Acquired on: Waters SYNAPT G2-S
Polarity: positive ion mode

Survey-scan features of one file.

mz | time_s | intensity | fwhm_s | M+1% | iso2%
352.197 | 1359 | 3.4e2 | 2 | - | -
434.246 | 1360 | 4.3e2 | 1 | - | -
372.312 | 1360 | 4.1e2 | 6 | - | -
467.122 | 1360 | 3.9e2 | 4 | - | -
564.333 | 1361 | 3.3e2 | 7 | - | -
408.222 | 1361 | 3.0e2 | 2 | - | -
170.129 | 1361 | 5.1e2 | 2 | - | -
309.323 | 1361 | 4.0e2 | 5 | - | -
223.063 | 1362 | 3.5e2 | 3 | - | -
550.317 | 1362 | 5.2e2 | 2 | 38 | -
633.387 | 1362 | 3.8e2 | 7 | - | -
489.263 | 1363 | 3.3e2 | 6 | - | -
633.395 | 1363 | 3.0e2 | 2 | - | -
473.828 | 1363 | 5.4e2 | 2 | - | -
394.105 | 1363 | 4.4e2 | 5 | - | -
158.997 | 1363 | 3.1e2 | 2 | - | -
562.314 | 1364 | 3.0e2 | 5 | - | -
433.096 | 1364 | 3.8e2 | 3 | - | -
588.383 | 1364 | 3.0e2 | 2 | 34 | -
559.384 | 1364 | 3.0e2 | 6 | - | -
450.817 | 1364 | 3.5e2 | 8 | - | -
467.125 | 1364 | 3.0e2 | 6 | - | -
475.249 | 1365 | 3.0e2 | 3 | - | -
395.104 | 1365 | 3.2e2 | 3 | - | -
353.354 | 1365 | 3.1e2 | 7 | - | -
387.331 | 1365 | 3.4e2 | 3 | - | -
348.325 | 1365 | 3.3e2 | 2 | - | -
228.269 | 1366 | 3.6e2 | 2 | - | -
434.248 | 1366 | 4.4e2 | 2 | - | -
355.072 | 1367 | 4.6e2 | 1 | - | -
170.130 | 1368 | 5.0e2 | 2 | - | -
449.235 | 1368 | 3.4e2 | 3 | - | -
355.069 | 1368 | 3.1e2 | 7 | - | -
434.236 | 1368 | 5.9e2 | 4 | - | -
426.405 | 1368 | 4.4e2 | 6 | - | -
395.262 | 1370 | 4.3e2 | 1 | 36 | -
479.266 | 1370 | 3.8e2 | 3 | - | -
489.269 | 1370 | 3.1e2 | 3 | - | -
352.198 | 1370 | 3.5e2 | 4 | - | -
473.824 | 1370 | 3.9e2 | 5 | - | -
473.327 | 1370 | 3.7e2 | 2 | - | -
544.305 | 1371 | 3.9e2 | 9 | - | -
372.311 | 1371 | 3.3e2 | 2 | - | -
399.274 | 1371 | 3.3e2 | 4 | - | -
479.261 | 1371 | 3.0e2 | 5 | - | -
335.344 | 1371 | 3.6e2 | 1 | 27 | -
473.322 | 1372 | 5.3e2 | 5 | - | -
433.255 | 1372 | 5.9e2 | 3 | 26 | -
355.071 | 1372 | 3.2e2 | 2 | - | -
550.321 | 1374 | 3.5e2 | 3 | - | -
473.325 | 1375 | 5.4e2 | 1 | - | -
317.199 | 1375 | 5.1e2 | 2 | - | -
317.701 | 1376 | 3.0e2 | 3 | - | -
489.411 | 1376 | 4.6e2 | 2 | - | -
464.250 | 1377 | 3.3e2 | 4 | - | -
229.053 | 1377 | 3.1e2 | 2 | - | -
399.269 | 1378 | 3.6e2 | 1 | - | -
433.097 | 1378 | 3.0e2 | 2 | - | -
393.104 | 1378 | 4.8e2 | 7 | - | -
418.237 | 1379 | 3.1e2 | 1 | - | -
372.312 | 1379 | 3.0e2 | 1 | - | -
435.249 | 1379 | 3.3e2 | 1 | - | -
434.246 | 1380 | 3.5e2 | 1 | - | -
229.051 | 1380 | 3.1e2 | 2 | - | -
434.235 | 1380 | 4.1e2 | 1 | - | -
433.255 | 1381 | 5.3e2 | 3 | - | -
147.011 | 1381 | 3.2e2 | 4 | - | -
317.198 | 1381 | 3.9e2 | 6 | - | -
381.287 | 1383 | 5.1e2 | 3 | - | -
473.324 | 1384 | 3.0e2 | 1 | - | -
434.242 | 1385 | 5.2e2 | 3 | - | -
229.051 | 1385 | 3.9e2 | 1 | - | -
433.260 | 1386 | 3.8e2 | 2 | - | -
260.163 | 1386 | 3.7e2 | 1 | - | -
393.106 | 1386 | 3.7e2 | 5 | - | -
170.129 | 1387 | 3.4e2 | 3 | - | -
489.268 | 1388 | 3.1e2 | 1 | - | -
381.287 | 1388 | 4.8e2 | 2 | - | -
407.217 | 1389 | 4.5e2 | 1 | - | -
479.272 | 1389 | 3.2e2 | 2 | - | -
408.222 | 1390 | 3.6e2 | 2 | - | -
260.165 | 1391 | 3.1e2 | 2 | - | -
254.164 | 1395 | 3.0e2 | 2 | - | -
147.012 | 1398 | 4.2e2 | 7 | - | -
449.235 | 1398 | 3.2e2 | 1 | - | -
111.093 | 1399 | 3.1e2 | 1 | - | -
433.256 | 1399 | 5.2e2 | 2 | 25 | -
434.240 | 1400 | 5.4e2 | 1 | - | -
449.227 | 1402 | 3.4e2 | 1 | - | -
260.165 | 1403 | 3.5e2 | 1 | - | -
408.222 | 1404 | 3.0e2 | 4 | - | -
434.240 | 1405 | 4.1e2 | 2 | - | -
260.164 | 1405 | 3.7e2 | 2 | - | -
478.267 | 1406 | 4.6e2 | 1 | - | -
433.251 | 1407 | 3.3e2 | 2 | - | -
254.165 | 1408 | 3.9e2 | 2 | - | -
463.248 | 1412 | 4.0e2 | 8 | - | -
449.231 | 1412 | 3.0e2 | 1 | - | -
317.198 | 1414 | 3.0e2 | 2 | - | -
147.013 | 1416 | 3.1e2 | 2 | - | -
